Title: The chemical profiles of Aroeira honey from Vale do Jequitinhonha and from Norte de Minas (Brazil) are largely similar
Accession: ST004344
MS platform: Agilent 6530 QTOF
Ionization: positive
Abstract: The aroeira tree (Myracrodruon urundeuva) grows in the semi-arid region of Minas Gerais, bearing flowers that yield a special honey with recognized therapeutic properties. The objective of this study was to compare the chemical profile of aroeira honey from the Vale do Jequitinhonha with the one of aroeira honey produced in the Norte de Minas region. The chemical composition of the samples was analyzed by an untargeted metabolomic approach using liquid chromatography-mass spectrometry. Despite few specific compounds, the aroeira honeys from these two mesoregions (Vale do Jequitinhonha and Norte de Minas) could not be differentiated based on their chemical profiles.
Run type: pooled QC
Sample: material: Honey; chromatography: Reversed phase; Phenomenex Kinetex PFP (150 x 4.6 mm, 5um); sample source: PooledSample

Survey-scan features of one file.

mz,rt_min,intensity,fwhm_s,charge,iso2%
333.153,10.42,2.0e3,3,-,-
207.099,10.42,2.0e3,5,-,-
185.072,10.42,1.6e3,3,-,-
293.128,10.42,1.2e3,3,-,-
167.106,10.42,1.1e3,9,-,-
353.117,10.43,1.6e3,6,-,-
131.086,10.43,1.5e3,12,-,-
352.172,10.43,1.3e3,6,-,-
110.069,10.43,1.2e3,11,-,-
387.157,10.43,1.1e3,5,-,-
284.222,10.43,4.6e3,6,1,-
520.331,10.43,2.0e3,4,-,-
249.106,10.43,1.3e3,9,-,-
503.308,10.43,1.3e3,5,-,-
211.003,10.43,1.2e3,4,-,-
264.101,10.43,1.0e3,3,-,-
113.963,10.44,1.8e3,26,-,-
249.109,10.44,1.2e3,12,-,-
257.136,10.44,1.2e3,6,-,-
497.194,10.44,1.2e3,6,-,-
130.064,10.45,1.3e3,6,-,-
195.033,10.46,3.2e3,7,-,-
197.067,10.46,2.1e3,6,-,-
293.100,10.46,2.0e3,3,-,-
343.173,10.46,2.0e3,5,-,-
352.146,10.46,2.0e3,4,-,-
229.016,10.46,2.0e3,6,-,-
351.093,10.46,1.9e3,4,-,-
287.113,10.46,1.7e3,5,-,-
124.991,10.46,1.5e3,9,-,-
128.950,10.46,1.4e3,7,-,-
235.026,10.46,1.1e3,6,-,-
130.067,10.46,1.1e3,6,-,-
121.064,10.47,2.8e3,3,-,-
371.154,10.47,1.9e3,5,-,-
219.061,10.47,1.8e3,7,-,-
147.117,10.47,1.7e3,6,-,-
363.114,10.47,1.2e3,8,-,-
291.116,10.47,1.2e3,5,-,-
189.128,10.48,3.3e3,7,-,-
263.128,10.48,2.3e3,4,-,-
312.167,10.48,1.8e3,6,-,-
138.090,10.48,1.8e3,10,-,-
385.145,10.48,1.7e3,9,-,-
225.149,10.48,1.6e3,3,-,-
146.061,10.48,1.6e3,6,-,-
150.127,10.48,1.6e3,8,-,-
139.075,10.48,1.3e3,20,-,-
407.222,10.48,1.3e3,6,-,-
303.175,10.48,1.2e3,4,-,-
335.101,10.49,2.2e3,28,-,-
393.107,10.49,2.2e3,5,-,-
273.098,10.49,1.8e3,7,-,-
150.111,10.49,2.0e3,6,-,-
139.006,10.49,1.3e3,10,-,-
142.948,10.49,1.1e3,14,-,-
164.929,10.50,1.4e3,6,-,-
184.088,10.50,1.1e3,3,-,-
200.059,10.51,2.1e3,11,-,-
374.197,10.51,2.0e3,4,-,-
355.130,10.52,2.3e3,4,-,-
449.178,10.52,1.1e3,4,-,-
209.153,10.53,1.8e3,4,-,-
388.128,10.53,1.5e3,3,-,-
377.214,10.53,1.4e3,7,-,-
122.132,10.53,1.3e3,4,-,-
125.094,10.53,1.1e3,4,-,-
200.062,10.54,2.0e3,6,-,-
303.179,10.54,1.3e3,5,-,-
167.034,10.54,1.3e3,10,-,-
249.146,10.54,2.3e3,4,-,-
197.049,10.55,2.7e3,7,-,-
487.213,10.55,2.1e3,4,-,-
199.064,10.55,2.0e3,6,-,-
241.140,10.55,1.2e3,8,-,-
139.111,10.55,1.1e3,12,-,-
311.104,10.56,3.7e3,5,-,-
923.014,10.56,3.0e3,131,-,-
179.142,10.56,2.7e3,22,-,-
109.074,10.56,1.9e3,5,-,-
410.190,10.56,1.2e3,7,-,-
311.142,10.57,1.7e3,4,-,-
213.072,10.57,1.3e3,4,-,-
178.085,10.57,1.2e3,4,-,-
323.138,10.57,1.2e3,7,-,-
112.993,10.57,1.0e3,5,-,-
170.996,10.58,1.1e3,15,-,-
477.201,10.59,4.2e3,6,1,-
217.106,10.59,3.2e3,6,-,-
371.161,10.59,2.1e3,9,-,-
427.150,10.59,1.8e3,4,-,-
194.082,10.59,1.2e3,6,-,-
174.087,10.59,1.1e3,4,-,-
173.081,10.60,4.8e3,5,-,-
305.157,10.60,1.4e3,17,-,-
237.107,10.60,1.2e3,5,-,-
316.157,10.60,1.1e3,4,-,-
401.155,10.60,2.0e3,4,1,-
361.149,10.60,1.9e3,4,-,-
263.126,10.60,1.9e3,6,-,-
317.119,10.60,1.5e3,12,-,-
155.070,10.60,1.5e3,5,-,-
307.109,10.61,1.1e3,6,-,-
339.134,10.62,3.6e3,5,-,-
335.099,10.62,2.2e3,7,-,-
109.028,10.62,2.1e3,4,-,-
388.133,10.62,1.4e3,14,-,-
382.151,10.62,1.4e3,7,-,-
391.283,10.62,1.2e3,19,-,-
128.952,10.62,1.2e3,15,-,-
254.080,10.63,3.0e3,4,-,-
302.994,10.63,2.6e3,5,-,-
146.060,10.63,1.8e3,10,-,-
293.126,10.63,1.2e3,4,-,-
325.154,10.63,1.1e3,5,-,-
109.065,10.64,4.4e3,10,-,-
355.104,10.64,2.3e3,4,-,-
235.044,10.64,2.1e3,3,-,-
186.042,10.64,1.8e3,2,-,-
133.101,10.64,1.7e3,9,-,-
177.022,10.64,1.5e3,4,-,-
441.802,10.64,1.4e3,51,-,-
363.121,10.64,1.4e3,10,-,-
110.069,10.64,1.3e3,4,-,-
407.056,10.64,1.3e3,2,-,-
315.156,10.65,2.5e3,15,-,-
495.185,10.65,2.1e3,3,-,-
460.277,10.65,1.6e3,5,-,-
280.098,10.65,1.6e3,4,-,-
240.993,10.65,1.2e3,5,-,-
114.065,10.65,1.1e3,39,-,-
118.086,10.65,2.8e3,87,-,-
371.127,10.65,1.9e3,4,-,-
417.085,10.65,1.4e3,4,-,-
383.151,10.65,1.4e3,4,-,-
303.144,10.65,1.2e3,20,-,-
517.225,10.66,2.7e3,4,-,-
167.068,10.66,2.0e3,6,-,-
401.111,10.66,1.8e3,8,-,-
151.112,10.66,1.3e3,9,-,-
345.153,10.67,2.9e3,6,1,-
261.126,10.67,2.7e3,30,-,-
327.144,10.67,1.9e3,6,-,-
395.161,10.67,1.6e3,2,-,-
127.038,10.67,1.0e3,11,-,-
121.099,10.68,1.8e3,3,-,-
201.122,10.68,1.5e3,5,-,-
215.125,10.68,1.2e3,6,-,-
273.182,10.68,1.0e3,16,-,-
356.175,10.69,2.2e3,12,-,-
169.122,10.69,1.7e3,6,-,-
456.187,10.69,1.6e3,6,-,-
145.072,10.69,1.5e3,5,-,-
213.044,10.69,1.1e3,7,-,-
315.132,10.70,2.7e3,3,-,-
329.171,10.70,2.5e3,24,-,-
119.048,10.70,2.3e3,4,-,-
263.088,10.70,2.0e3,4,-,-
379.101,10.70,1.7e3,3,-,-
350.109,10.70,1.5e3,5,-,-
312.138,10.70,1.2e3,8,-,-
159.080,10.70,1.0e3,5,-,-
219.060,10.71,4.0e3,4,-,-
369.146,10.71,4.0e3,4,1,-
151.075,10.71,3.1e3,5,-,-
135.079,10.71,2.2e3,6,-,-
123.079,10.71,2.0e3,7,-,-
547.198,10.71,1.9e3,13,-,-
353.154,10.71,1.7e3,4,-,-
414.267,10.71,1.5e3,7,-,-
190.050,10.71,1.4e3,7,-,-
547.334,10.71,1.1e3,4,-,-
207.032,10.72,4.7e3,5,1,-
223.004,10.72,4.6e3,4,-,-
281.035,10.72,3.5e3,3,-,-
265.055,10.72,3.4e3,5,-,-
333.002,10.72,3.2e3,4,-,-
105.069,10.72,2.8e3,16,-,-
220.095,10.72,2.1e3,6,-,-
179.070,10.72,1.9e3,5,-,-
134.070,10.72,1.8e3,4,-,-
453.081,10.72,1.7e3,3,-,-
109.012,10.72,1.4e3,4,-,-
324.134,10.72,1.4e3,3,-,-
118.040,10.72,1.3e3,4,-,-
351.134,10.72,1.2e3,16,-,-
354.983,10.72,1.1e3,4,-,-
161.059,10.73,2.4e3,6,-,-
174.091,10.73,1.5e3,8,-,-
387.155,10.73,1.4e3,4,-,-
292.985,10.73,1.1e3,4,-,-
268.116,10.74,1.3e3,13,-,-
245.082,10.74,1.2e3,4,-,-
211.026,10.74,1.1e3,5,-,-
118.065,10.76,4.2e3,4,-,-
223.093,10.76,1.5e3,10,-,-
189.064,10.76,1.5e3,7,-,-
144.100,10.76,1.1e3,5,-,-
158.059,10.77,3.3e3,4,-,-
363.133,10.77,3.3e3,5,1,-
176.070,10.77,2.4e3,4,-,-
373.181,10.77,2.1e3,3,-,-
119.085,10.77,1.7e3,28,-,-
120.044,10.77,1.2e3,4,-,-
165.054,10.78,2.3e3,8,-,-
373.184,10.78,2.0e3,6,-,-
441.801,10.78,1.4e3,37,-,-
346.124,10.79,1.8e3,6,-,-
371.128,10.79,1.7e3,3,-,-
109.027,10.79,1.3e3,6,-,-
117.109,10.79,1.2e3,13,-,-
214.018,10.79,1.1e3,4,-,-
279.158,10.79,1.1e3,12,-,-
247.091,10.80,1.3e3,6,-,-
179.105,10.80,1.2e3,10,-,-
216.978,10.80,1.1e3,14,-,-
149.113,10.81,1.1e3,7,-,-
122.129,10.81,1.5e3,4,-,-
663.240,10.81,1.1e3,4,-,-
162.113,10.81,1.1e3,4,-,-
372.169,10.81,1.1e3,7,-,-
150.090,10.82,3.2e3,5,-,-
137.096,10.82,2.9e3,15,-,-
365.106,10.82,2.1e3,5,-,-
387.155,10.82,1.8e3,4,-,-
132.080,10.82,1.0e3,6,-,-
126.967,10.83,1.1e3,18,-,-
241.944,10.84,3.0e3,211,-,-
177.126,10.84,2.3e3,5,-,-
135.116,10.84,1.9e3,4,-,-
195.138,10.84,1.7e3,4,-,-
159.116,10.84,1.2e3,4,-,-
271.153,10.84,1.1e3,5,-,-
271.114,10.85,3.1e3,7,-,-
111.080,10.85,2.9e3,6,-,-
307.085,10.85,2.5e3,5,-,-
149.056,10.85,2.1e3,11,-,-
150.123,10.85,2.0e3,5,-,-
139.075,10.85,2.0e3,5,-,-
187.108,10.85,1.6e3,5,-,-
209.114,10.86,2.2e3,5,-,-
400.215,10.86,2.1e3,4,-,-
277.098,10.86,1.7e3,5,-,-
305.152,10.86,1.6e3,15,-,-
187.112,10.87,1.9e3,5,-,-
150.126,10.87,1.6e3,8,-,-
348.123,10.87,1.4e3,18,-,-
439.187,10.87,2.7e3,5,1,-
309.125,10.87,1.9e3,20,-,-
278.082,10.87,1.4e3,4,-,-
265.024,10.87,1.3e3,8,-,-
308.086,10.87,1.2e3,8,-,-
164.928,10.87,1.1e3,17,-,-
456.183,10.88,3.2e3,5,1,-
100.932,10.88,1.5e3,14,-,-
313.176,10.88,1.2e3,10,-,-
223.066,10.88,1.2e3,5,-,-
409.183,10.89,3.3e3,12,1,-
297.239,10.89,2.5e3,61,-,-
128.950,10.89,1.4e3,15,-,-
414.269,10.89,1.4e3,29,-,-
325.211,10.89,1.4e3,4,-,-
352.210,10.90,2.5e3,6,1,-
265.105,10.90,1.5e3,9,-,-
103.053,10.90,1.4e3,6,-,-
275.141,10.90,1.4e3,4,-,-
349.185,10.90,1.1e3,5,-,-
365.111,10.91,2.1e3,5,-,-
241.106,10.91,1.4e3,9,-,-
409.090,10.91,1.3e3,8,-,-
200.056,10.91,1.3e3,6,-,-
175.005,10.92,2.4e3,5,-,-
195.100,10.92,1.8e3,5,-,-
127.073,10.92,1.2e3,25,-,-
109.073,10.92,2.1e3,16,-,-
167.106,10.92,1.7e3,5,-,-
382.149,10.92,1.6e3,28,-,-
253.102,10.92,1.6e3,6,-,-
185.118,10.92,1.2e3,4,-,-
350.103,10.92,1.1e3,10,-,-
347.204,10.93,2.6e3,14,-,-
150.112,10.93,2.0e3,6,-,-
372.214,10.93,1.9e3,6,-,-
504.300,10.93,1.6e3,4,-,-
393.296,10.93,1.5e3,22,-,-
170.996,10.93,1.3e3,18,-,-
251.058,10.93,1.2e3,5,-,-
144.101,10.93,1.2e3,13,-,-
223.063,10.93,1.1e3,22,-,-
273.100,10.93,1.1e3,6,-,-
347.084,10.94,4.5e3,56,-,-
327.144,10.94,2.4e3,7,-,-
293.129,10.94,2.3e3,6,-,-
285.125,10.94,2.3e3,6,-,-
281.066,10.94,1.5e3,4,-,-
326.146,10.94,1.4e3,7,-,-
131.084,10.94,1.1e3,7,-,-
613.340,10.95,4.2e3,4,1,-
427.099,10.95,3.1e3,19,1,-
372.219,10.95,2.2e3,9,-,-
318.165,10.95,2.1e3,4,2,-
315.157,10.95,2.0e3,26,-,-
317.117,10.95,1.4e3,12,-,-
401.177,10.95,1.3e3,6,-,-
357.189,10.95,1.1e3,8,-,-
284.128,10.96,4.4e3,5,-,-
238.122,10.96,3.8e3,4,-,-
369.151,10.96,3.8e3,5,1,-
329.169,10.96,2.5e3,12,1,-
344.136,10.96,1.7e3,5,-,-
308.092,10.96,1.1e3,6,-,-
245.077,10.96,1.1e3,7,-,-
305.156,10.97,1.5e3,16,-,-
233.137,10.97,1.3e3,6,-,-
417.067,10.97,1.2e3,4,-,-
325.102,10.97,3.2e3,5,-,-
335.097,10.97,2.9e3,5,-,-
376.084,10.97,1.4e3,4,-,-
120.952,10.97,1.3e3,28,-,-
360.176,10.97,1.3e3,6,-,-
205.085,10.97,1.3e3,5,-,-
203.105,10.97,1.1e3,4,-,-
365.104,10.98,2.8e3,8,-,-
187.086,10.98,2.2e3,5,-,-
335.138,10.98,1.7e3,3,-,-
337.114,10.98,1.6e3,7,-,-
193.049,10.98,1.5e3,7,-,-
239.125,10.98,1.5e3,8,-,-
233.118,10.98,1.4e3,3,-,-
261.044,10.98,1.2e3,7,-,-
275.117,10.98,1.1e3,5,-,-
265.021,10.98,1.0e3,9,-,-
371.168,10.99,3.4e3,10,-,-
331.105,10.99,1.1e3,7,-,-
321.131,11.00,4.5e3,5,1,-
353.155,11.00,1.7e3,8,-,-
256.106,11.00,1.5e3,4,-,-
446.797,11.00,1.1e3,14,-,-
453.341,11.00,1.1e3,4,-,-
475.326,11.01,1.8e3,3,-,-
217.106,11.01,1.7e3,16,-,-
373.182,11.01,1.4e3,10,-,-
189.129,11.01,1.3e3,4,-,-
234.149,11.02,1.6e3,9,-,-
151.075,11.02,1.1e3,12,-,-
149.057,11.03,2.3e3,10,-,-
243.940,11.03,1.1e3,13,-,-
409.089,11.03,1.1e3,10,-,-
376.132,11.03,1.1e3,4,-,-
355.172,11.03,4.2e3,4,-,-
139.111,11.03,3.0e3,5,-,-
261.131,11.03,1.9e3,11,-,-
127.072,11.03,1.3e3,8,-,-
233.077,11.03,1.2e3,3,-,-
225.148,11.03,1.1e3,4,-,-
281.134,11.05,1.8e3,7,-,-
179.142,11.05,1.7e3,13,-,-
249.043,11.05,1.6e3,6,-,-
313.177,11.05,1.3e3,3,-,-
408.159,11.05,1.2e3,2,-,-
327.134,11.05,1.1e3,2,-,-
233.134,11.05,1.1e3,5,-,-
323.139,11.06,3.3e3,5,1,-
245.089,11.06,3.0e3,3,-,-
344.149,11.06,2.2e3,5,-,-
147.079,11.06,2.1e3,7,-,-
307.109,11.06,1.3e3,7,-,-
307.064,11.06,1.1e3,8,-,-
273.098,11.06,1.1e3,5,-,-
209.111,11.07,3.1e3,6,-,-
227.117,11.07,2.6e3,4,-,-
348.086,11.07,1.4e3,51,-,-
129.069,11.07,1.4e3,6,-,-
162.055,11.07,1.2e3,13,-,-
482.260,11.07,1.1e3,4,-,-
203.047,11.08,3.5e3,3,-,-
287.056,11.08,1.8e3,3,-,-
122.126,11.08,1.6e3,5,-,-
309.123,11.08,1.6e3,5,-,-
503.189,11.08,1.3e3,4,-,-
123.115,11.08,1.3e3,5,-,-
333.155,11.08,2.8e3,11,-,-
133.927,11.08,1.6e3,8,-,-
369.063,11.08,1.2e3,24,-,-
249.108,11.08,1.2e3,4,-,-
143.062,11.08,1.1e3,29,-,-
345.153,11.09,4.2e3,6,1,-
387.095,11.09,3.8e3,4,-,-
365.110,11.09,3.7e3,5,1,-
102.127,11.09,2.3e3,45,-,-
403.128,11.09,1.3e3,7,-,-
228.065,11.10,1.8e3,4,-,-
109.075,11.10,1.7e3,6,-,-
388.164,11.10,1.4e3,7,-,-
289.125,11.10,1.1e3,8,-,-
170.995,11.10,1.1e3,9,-,-
121.064,11.11,3.5e3,14,-,-
407.131,11.11,2.0e3,4,-,-
351.133,11.11,1.7e3,8,-,-
221.092,11.11,1.7e3,4,-,-
